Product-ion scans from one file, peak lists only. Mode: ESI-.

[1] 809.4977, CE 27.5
61.988 100
641.246 62
277.219 60
78.060 57
90.973 40

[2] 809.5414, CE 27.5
295.228 100
277.217 16
195.139 14
296.231 9

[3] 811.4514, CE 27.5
811.449 100
80.965 79
225.007 23
94.981 19
79.957 13
164.986 11
148.991 7
78.986 7
71.014 6
152.986 6
134.976 5
767.424 3
78.959 3
85.029 3
87.009 3
122.975 3
283.264 2
136.991 2
206.997 2
209.118 2
106.981 2
483.152 2
125.024 2
201.113 2
226.011 2
779.395 2
82.961 2

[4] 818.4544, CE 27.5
61.988 100

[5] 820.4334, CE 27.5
61.988 100

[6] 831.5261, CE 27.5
317.212 100
318.215 9
277.217 8
273.222 5
255.212 3

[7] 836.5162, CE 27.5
61.988 100

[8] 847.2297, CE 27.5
433.077 100
300.027 82
271.025 34
301.034 21
255.029 17
434.080 10
243.030 6
151.004 5
59.014 4
99.045 4
272.030 3
178.998 2
413.143 2

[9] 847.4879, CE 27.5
847.487 100
80.965 85
225.007 19
94.981 18
79.957 17
164.986 12
71.014 7
148.991 7
78.986 7
152.986 7
134.976 5
85.029 4
106.981 3
122.976 3
87.009 3
125.025 3
206.996 3
101.024 2
61.988 2
96.960 2

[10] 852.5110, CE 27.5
61.988 100

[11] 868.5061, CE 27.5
61.988 100

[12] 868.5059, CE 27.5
61.988 100

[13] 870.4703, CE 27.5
61.988 100

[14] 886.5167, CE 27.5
61.988 100

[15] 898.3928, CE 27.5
209.118 100
161.024 48
135.045 41
153.020 38
173.045 38
109.030 31
62.985 24
898.390 24
457.220 22
401.200 21
873.876 18
595.507 18
461.695 18
155.934 18
259.120 16

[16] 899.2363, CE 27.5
609.146 100
300.027 65
271.025 30
301.035 24
255.030 14
610.149 11
151.004 6
243.029 4
178.998 3
272.029 2

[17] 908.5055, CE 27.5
152.996 100
78.959 57
279.233 39
431.220 38
476.278 26
96.970 7
171.006 5
432.224 4
280.237 2
477.281 2

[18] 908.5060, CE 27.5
152.996 100
78.959 63
431.220 40
476.278 29
279.233 28
96.970 7
171.006 4
432.223 3
196.038 3
477.280 2
280.236 2

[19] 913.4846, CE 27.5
481.257 100
245.043 55
152.996 50
78.959 35
253.217 22
171.006 12
482.261 8
96.970 3
227.033 3
431.219 2

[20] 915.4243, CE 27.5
463.088 100
300.027 51
271.025 40
301.034 13
243.030 8
464.091 7
255.030 6
151.004 4
254.022 3
226.026 3
272.030 3
178.999 2

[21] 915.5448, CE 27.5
481.257 100
245.043 52
152.996 35
78.959 24
253.217 22
171.006 11
482.260 10
483.261 3
227.032 2
246.046 2

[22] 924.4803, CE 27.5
116.929 100
864.497 94
255.233 83
209.118 66
256.236 56
225.113 52
226.116 34
117.929 31
397.138 31
705.491 23
790.947 22
337.163 22
461.828 21
475.804 20
68.032 19
112.103 18

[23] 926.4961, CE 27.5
69.998 100
255.233 86
209.118 56
458.776 45
491.164 44

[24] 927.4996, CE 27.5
481.257 100
245.043 52
152.996 43
78.959 27
253.217 25
279.233 12
171.006 11
482.261 8
475.247 7
493.258 5
96.970 2
227.032 2
433.235 2

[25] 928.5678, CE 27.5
152.996 100
78.959 53
433.236 39
96.970 6
171.006 4
434.239 3

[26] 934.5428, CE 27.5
481.257 100
245.043 48
152.996 38
78.959 24
253.217 19
171.006 10
482.260 7
227.032 2

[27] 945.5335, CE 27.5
152.996 100
78.959 52
431.220 41
96.970 6
171.006 4
432.223 2
150.980 2

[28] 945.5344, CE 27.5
152.996 100
78.959 54
431.220 39
96.970 7
171.006 4
432.223 2
150.980 2

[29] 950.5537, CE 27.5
152.996 100
78.959 61
431.220 40
96.970 7
171.006 4
432.224 3
150.980 2

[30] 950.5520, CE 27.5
152.996 100
78.959 59
431.220 39
96.970 6
171.006 4
432.223 2

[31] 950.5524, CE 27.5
152.996 100
78.959 60
431.220 39
96.970 7
171.006 4
432.223 2
150.980 2

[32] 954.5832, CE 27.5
152.996 100
78.959 58
433.236 45
96.970 8
171.006 4
434.238 3

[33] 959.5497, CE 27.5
277.217 100
445.236 54
78.959 9
278.221 5
110.985 5
185.022 5
446.240 3
167.012 3
152.996 3

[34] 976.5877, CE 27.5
481.257 100
245.043 51
152.996 43
78.959 31
253.217 20
279.233 16
482.260 12
171.006 12
280.236 11
476.249 7
493.257 7
475.246 6
494.261 6
96.970 3
227.032 2

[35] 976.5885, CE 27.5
481.257 100
245.043 46
152.996 40
78.959 29
253.217 19
171.006 10
482.260 6
96.970 2
227.032 2

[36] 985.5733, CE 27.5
309.207 100
291.196 19
397.135 17
277.217 9
415.145 5
310.210 5
71.014 4
247.207 4
89.024 3
101.024 3
153.128 2
197.118 2
181.124 2

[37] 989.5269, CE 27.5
555.284 100
80.965 31
225.007 13
94.981 8
556.287 6
164.986 6
507.272 6
79.957 5
279.233 5
481.257 5
71.014 3
152.986 3
122.976 3
148.991 3
78.986 3
152.996 3
255.232 2
78.959 2
299.045 2

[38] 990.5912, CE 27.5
476.278 100
78.959 97
279.233 28
171.006 21
152.996 20
96.970 7
477.281 5
402.240 3

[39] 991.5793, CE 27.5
277.217 100
474.262 81
78.959 27
152.996 5
475.266 5
278.220 5
171.006 4
214.049 3
140.012 3

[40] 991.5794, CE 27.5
474.262 100
277.217 84
78.959 27
196.038 11
140.012 7
475.266 5
278.221 3
214.048 2
152.996 2

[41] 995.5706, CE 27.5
481.257 100
245.043 54
152.996 38
78.959 27
253.217 24
171.006 10
482.260 7
279.233 5
476.278 4
96.970 2
227.032 2

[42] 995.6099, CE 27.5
279.233 100
476.278 62
78.959 11
280.236 5
477.281 3
214.049 3
140.012 2

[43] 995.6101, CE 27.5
279.233 100
476.278 95
78.959 24
196.038 11
140.012 6
477.281 5
280.236 5
152.996 2
214.048 2

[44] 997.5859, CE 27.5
481.257 100
152.996 34
78.959 25
245.043 22
253.217 11
482.260 6
171.006 5
227.032 2

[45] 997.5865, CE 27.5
481.257 100
245.043 45
152.996 39
78.959 26
253.217 20
171.006 9
482.260 6
96.970 3
227.033 2

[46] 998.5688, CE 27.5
893.430 100
931.389 94
705.846 91
325.785 86
799.963 86
485.830 77

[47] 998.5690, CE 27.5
873.462 100
94.089 92
339.242 92
221.772 87
510.671 84
470.176 81
298.300 80
187.233 78
74.960 75

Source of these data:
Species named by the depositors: Canna indica
Acquired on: Q Exactive
Data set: Reference metabolome of Canna indica, several tissues, redundant spectra removed
